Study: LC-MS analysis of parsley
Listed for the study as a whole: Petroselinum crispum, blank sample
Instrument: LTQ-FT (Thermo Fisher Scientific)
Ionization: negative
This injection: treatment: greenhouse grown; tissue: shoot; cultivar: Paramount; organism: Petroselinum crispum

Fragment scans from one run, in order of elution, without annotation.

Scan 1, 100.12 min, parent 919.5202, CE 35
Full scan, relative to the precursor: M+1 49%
413.2341	4
431.3406	6
432.3244	4
487.4252	6
488.3811	6
505.3619	10
506.4498	11
756.5988	5
773.5587	31
774.4289	100

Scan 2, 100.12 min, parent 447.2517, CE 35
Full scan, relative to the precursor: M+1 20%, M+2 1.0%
279.2464	100

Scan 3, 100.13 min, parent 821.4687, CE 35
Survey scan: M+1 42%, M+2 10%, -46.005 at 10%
289.2756	64
290.2040	43
591.6064	21
758.5211	32
763.0469	22
775.5101	32
776.4000	100
785.9794	20
786.8245	23
803.7292	60

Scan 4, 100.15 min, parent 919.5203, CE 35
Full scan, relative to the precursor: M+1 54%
414.3774	4
431.4270	10
432.4302	4
487.2914	9
488.3082	8
505.2975	14
506.4070	13
756.5866	5
773.6716	51
774.6097	100

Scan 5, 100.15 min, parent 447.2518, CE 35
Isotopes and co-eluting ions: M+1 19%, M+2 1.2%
279.2478	100
429.3501	3

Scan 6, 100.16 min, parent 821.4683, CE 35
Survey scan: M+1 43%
289.2170	50
290.2269	29
525.1708	21
526.3564	19
758.0369	29
758.6758	19
775.6772	41
776.3203	100
786.5859	22
803.4882	44

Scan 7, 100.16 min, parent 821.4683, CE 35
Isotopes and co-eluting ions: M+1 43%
253.2282	20
289.0025	27
508.3350	26
759.0887	25
777.3602	100
778.7350	21
786.6811	29
787.6932	30
804.8649	59
805.7991	60

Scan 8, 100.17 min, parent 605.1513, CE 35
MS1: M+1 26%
269.0562	100
311.1888	5
443.2440	4
473.1300	31
545.2523	28
561.6271	4
563.1683	71
587.4532	11

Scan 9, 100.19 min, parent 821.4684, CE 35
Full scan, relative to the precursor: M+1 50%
249.1006	18
289.2506	60
307.1338	21
507.3530	20
526.3414	25
758.1034	50
775.8086	28
776.4232	100
786.5353	24
803.6052	48

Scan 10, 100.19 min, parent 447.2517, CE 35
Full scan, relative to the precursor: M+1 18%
279.2829	100

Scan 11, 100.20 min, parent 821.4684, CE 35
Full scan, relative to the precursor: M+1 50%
289.3539	40
290.2811	58
758.8119	33
764.6455	25
777.2093	100
779.1523	40
787.5659	33
802.8343	28
804.9877	53
805.8290	29

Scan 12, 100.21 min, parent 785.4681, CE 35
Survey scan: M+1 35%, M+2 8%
454.2165	19
707.1707	100
717.4305	13
739.3605	15
740.1837	17
741.4448	18
747.5948	10
753.3023	16
767.0634	10
767.7260	14

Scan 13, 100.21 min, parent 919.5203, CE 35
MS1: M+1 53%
432.2421	5
487.3865	6
488.3234	5
489.3061	8
505.3950	6
506.3369	9
507.4374	8
773.8735	14
774.6224	41
775.5557	100

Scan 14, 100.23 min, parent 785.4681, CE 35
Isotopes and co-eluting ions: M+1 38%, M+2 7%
454.1707	26
455.2074	12
655.4615	9
683.5787	11
707.1185	100
725.2113	14
740.4575	18
741.4943	9
766.5508	17
767.3944	14

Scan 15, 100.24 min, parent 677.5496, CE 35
555.3243	45
613.1651	63
615.6033	24
617.6277	14
631.2441	100
632.6067	14
633.6850	39
641.5806	20
658.9027	37
659.6035	82

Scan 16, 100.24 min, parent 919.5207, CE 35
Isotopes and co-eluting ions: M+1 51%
413.2839	5
431.4448	8
432.3367	5
488.3726	7
489.3834	5
505.4499	10
506.3715	17
773.2493	5
774.4886	34
775.5493	100

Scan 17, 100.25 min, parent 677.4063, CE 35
555.3212	18
613.1352	31
615.6111	40
617.5764	19
631.4235	52
632.8730	40
633.6609	28
641.3944	30
658.8681	28
659.6217	100

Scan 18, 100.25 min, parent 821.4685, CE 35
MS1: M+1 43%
289.2312	29
605.4982	28
763.5104	81
777.0400	58
778.7597	40
786.5370	52
787.5612	100
802.8442	49
804.8317	74
805.6030	87

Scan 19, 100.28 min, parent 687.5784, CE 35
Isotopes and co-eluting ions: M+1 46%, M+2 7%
519.5289	3
641.6711	9
642.5994	100
643.2318	3
644.4959	4
669.3484	4
670.3629	4
671.4763	3
672.3528	5

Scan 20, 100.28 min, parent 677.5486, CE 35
555.3197	34
573.1687	20
613.2292	70
615.7021	45
630.7293	21
631.4007	100
633.7902	49
641.6450	30
658.8681	20
659.6794	92

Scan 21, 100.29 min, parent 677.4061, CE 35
555.1409	17
612.8980	35
615.6562	29
630.5897	15
631.3753	55
632.5906	20
633.6234	46
641.7708	25
658.5088	14
659.5306	100

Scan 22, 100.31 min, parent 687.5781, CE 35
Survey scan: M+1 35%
627.4006	2
641.6339	100
643.3174	5
651.4343	4
669.4861	6
671.5447	3

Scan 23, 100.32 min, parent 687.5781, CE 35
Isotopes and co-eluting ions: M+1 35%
620.3127	3
626.8621	3
628.4739	3
641.6799	18
642.7587	100
644.3198	4
656.3909	2
670.4590	5
671.5363	3
672.5591	2

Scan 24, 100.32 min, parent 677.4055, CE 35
555.4088	18
613.1353	37
615.5583	17
617.4989	14
631.3704	45
632.6345	16
633.7289	35
641.5234	20
658.5897	18
659.6312	100

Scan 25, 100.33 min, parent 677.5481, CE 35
555.2421	32
573.1852	24
613.1533	55
615.6400	30
630.7944	19
631.4628	73
633.7057	37
641.4922	24
658.7746	20
659.6961	100

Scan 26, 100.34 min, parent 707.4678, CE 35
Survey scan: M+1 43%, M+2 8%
211.0805	12
277.2008	88
279.2763	100
429.3469	9
445.2523	18
447.3090	19
645.6465	8
663.4926	16
688.6371	15
689.6124	34

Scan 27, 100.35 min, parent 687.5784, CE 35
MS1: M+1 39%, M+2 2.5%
641.5943	100
642.8088	2
643.5320	2
651.2217	2
669.4249	3

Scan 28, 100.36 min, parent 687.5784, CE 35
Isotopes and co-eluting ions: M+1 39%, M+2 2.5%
581.0949	3
603.5952	2
620.8036	3
630.3045	2
641.5617	17
642.6688	100
643.3253	4
644.4860	6
670.3671	7
672.5961	7

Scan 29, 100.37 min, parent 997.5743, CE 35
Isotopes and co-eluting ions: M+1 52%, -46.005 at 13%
708.7299	14
821.7131	35
848.9603	35
933.0642	67
971.2104	33
978.8641	61
979.6561	42
980.5701	100
981.8080	30
997.5626	29

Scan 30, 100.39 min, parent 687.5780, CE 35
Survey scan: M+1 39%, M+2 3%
627.4825	2
641.5818	100
643.3904	3
669.4965	4

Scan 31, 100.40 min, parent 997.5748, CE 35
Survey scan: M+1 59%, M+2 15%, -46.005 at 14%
632.3574	11
639.6859	14
765.4108	20
813.8168	17
847.6338	12
863.5918	10
970.5209	24
979.2844	18
979.9979	24
980.6143	100

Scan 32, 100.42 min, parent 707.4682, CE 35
211.1798	24
277.2452	100
279.3039	84
429.2974	24
445.3273	11
447.2202	26
647.7478	7
662.9286	7
688.5750	15
689.6397	33

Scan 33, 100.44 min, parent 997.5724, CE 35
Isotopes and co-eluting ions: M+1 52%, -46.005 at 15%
547.5565	32
631.3115	28
868.3344	15
872.8490	24
937.5101	17
954.2137	25
958.9655	33
978.7166	31
979.8770	100
980.7584	52

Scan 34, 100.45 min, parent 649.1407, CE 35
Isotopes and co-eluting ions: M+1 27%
395.4048	20
587.3911	69
589.5921	21
591.4445	19
594.4995	31
603.6796	62
604.9365	88
605.5793	47
630.3342	23
631.6517	100

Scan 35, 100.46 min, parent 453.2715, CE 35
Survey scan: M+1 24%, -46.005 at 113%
393.3587	2
395.3393	3
407.2940	100
408.4929	2
409.3877	8
417.3283	2
435.3512	28

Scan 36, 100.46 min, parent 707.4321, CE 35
211.1957	38
277.2587	100
279.2737	67
429.2065	20
445.2352	10
447.2454	33
644.8577	10
662.9038	16
688.6832	13
689.6237	17

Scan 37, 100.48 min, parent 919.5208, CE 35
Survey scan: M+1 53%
413.3584	6
431.3918	5
487.3643	10
505.3702	15
755.3820	3
773.4230	100

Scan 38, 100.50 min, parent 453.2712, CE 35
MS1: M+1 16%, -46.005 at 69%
391.3894	11
395.4389	4
407.2911	100
408.4268	3
409.3912	8
435.2693	27

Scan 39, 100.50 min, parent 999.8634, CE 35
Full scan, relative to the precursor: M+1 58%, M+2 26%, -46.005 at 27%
512.2885	5
748.6711	8
755.4372	6
854.0328	16
921.5859	5
953.6624	6
967.4769	7
977.3735	9
981.5852	100
982.6699	86

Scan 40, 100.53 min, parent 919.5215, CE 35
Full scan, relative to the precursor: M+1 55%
413.3053	10
431.3805	10
487.4207	12
505.4053	26
755.5727	7
773.5425	100
901.8539	2

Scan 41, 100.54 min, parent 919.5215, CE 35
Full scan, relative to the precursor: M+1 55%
431.4317	5
432.3109	5
487.3935	8
488.4726	6
505.4009	14
506.3434	10
756.5814	7
773.5623	20
774.5853	100
901.8888	3

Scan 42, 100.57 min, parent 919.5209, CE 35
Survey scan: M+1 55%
413.3403	7
431.2423	9
487.4119	11
505.3616	17
755.4384	3
773.4348	100

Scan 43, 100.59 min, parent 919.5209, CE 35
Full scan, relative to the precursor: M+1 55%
413.4087	5
414.4262	3
431.3171	5
487.3956	4
488.3976	4
505.3402	16
506.3566	10
756.4243	3
773.3316	14
774.4913	100

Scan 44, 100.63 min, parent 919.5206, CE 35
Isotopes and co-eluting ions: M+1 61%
431.4302	8
432.2013	7
487.4295	8
488.3828	8
505.2950	10
506.4329	21
756.5411	9
773.5147	24
774.5579	100
902.9261	3

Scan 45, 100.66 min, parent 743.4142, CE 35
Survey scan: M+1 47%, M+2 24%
255.2891	10
277.1654	11
279.3491	15
412.2527	72
413.3173	23
507.3279	100
699.4643	3
707.1930	23
724.6523	9
725.6406	4

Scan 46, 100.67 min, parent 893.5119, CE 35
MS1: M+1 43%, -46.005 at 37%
765.6623	25
795.9992	25
805.6018	54
806.9091	30
817.7643	32
831.2287	30
832.9984	52
833.7379	39
848.7828	55
875.1234	100

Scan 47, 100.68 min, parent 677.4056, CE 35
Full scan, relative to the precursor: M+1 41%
573.1301	11
613.0930	34
615.7151	47
617.0705	13
630.6395	11
631.2932	32
632.7565	15
633.6854	52
658.9841	40
659.6614	100

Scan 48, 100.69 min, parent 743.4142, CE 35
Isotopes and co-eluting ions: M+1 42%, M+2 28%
255.2817	10
277.3392	12
279.1938	14
412.2558	71
413.2378	24
505.2498	3
507.2419	100
707.1732	25
724.5430	10
725.5770	6

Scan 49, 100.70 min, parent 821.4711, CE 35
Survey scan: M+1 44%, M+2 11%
445.3348	6
543.2547	2
677.1992	9
757.3421	2
761.6126	3
775.2280	100
776.2380	3
802.7341	9
803.6636	6

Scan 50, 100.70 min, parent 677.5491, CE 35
555.3696	37
613.1940	41
615.7350	35
617.5270	18
619.4625	17
631.2163	80
632.8920	16
633.7144	40
641.6000	12
659.5502	100

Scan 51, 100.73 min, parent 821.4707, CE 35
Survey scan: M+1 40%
249.1810	3
307.2363	2
445.2974	4
677.3065	10
757.3941	2
763.7004	2
775.2350	100
777.7045	2
802.5474	3
803.5794	5

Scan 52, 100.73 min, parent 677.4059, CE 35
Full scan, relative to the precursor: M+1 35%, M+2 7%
555.3669	16
613.0590	37
615.7238	31
617.0285	12
619.6038	7
631.1613	41
632.3489	20
633.6172	53
658.5886	12
659.6288	100

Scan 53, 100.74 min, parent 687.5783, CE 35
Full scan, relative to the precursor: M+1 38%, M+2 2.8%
376.3514	5
581.1270	11
603.6804	8
641.9661	21
642.7408	100
643.6513	10
644.6631	13
654.3627	10
670.5579	8
671.9440	5

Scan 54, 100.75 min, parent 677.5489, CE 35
555.4589	25
573.2043	18
613.2565	55
615.5948	28
617.6359	10
619.3879	11
631.1978	78
633.5758	39
641.5456	13
659.6342	100

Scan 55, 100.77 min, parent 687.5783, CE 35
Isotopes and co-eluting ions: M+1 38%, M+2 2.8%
255.1996	3
281.3106	3
589.8396	3
599.5225	4
627.3889	4
641.6686	100
643.1953	14
643.9256	4
669.3358	13
671.5561	6

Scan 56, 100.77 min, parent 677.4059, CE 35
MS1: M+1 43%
555.1422	20
613.1624	21
615.6222	41
631.2097	51
631.8804	11
632.6675	24
633.7678	79
641.7290	13
658.8491	32
659.7236	100

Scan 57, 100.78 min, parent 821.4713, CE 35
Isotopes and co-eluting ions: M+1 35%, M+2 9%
249.2664	4
307.2256	3
445.3240	2
677.5474	4
761.8885	3
775.2100	100
777.0764	2
802.6536	4
803.6719	7

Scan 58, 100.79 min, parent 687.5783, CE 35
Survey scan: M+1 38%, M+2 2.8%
434.7972	4
557.8489	5
606.6577	4
625.7571	5
642.6815	100
644.0643	7
645.5152	10
652.2012	6
670.5186	17
671.8041	6

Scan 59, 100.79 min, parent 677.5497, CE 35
555.2768	40
573.2296	16
613.1070	59
615.7132	19
617.3758	18
631.2353	100
632.7000	14
633.6449	30
641.5637	15
659.5688	76

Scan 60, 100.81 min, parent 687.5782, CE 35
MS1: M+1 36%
627.0037	2
641.6019	100
642.3680	6
643.6558	7
651.4987	3
669.4101	9
671.4935	2
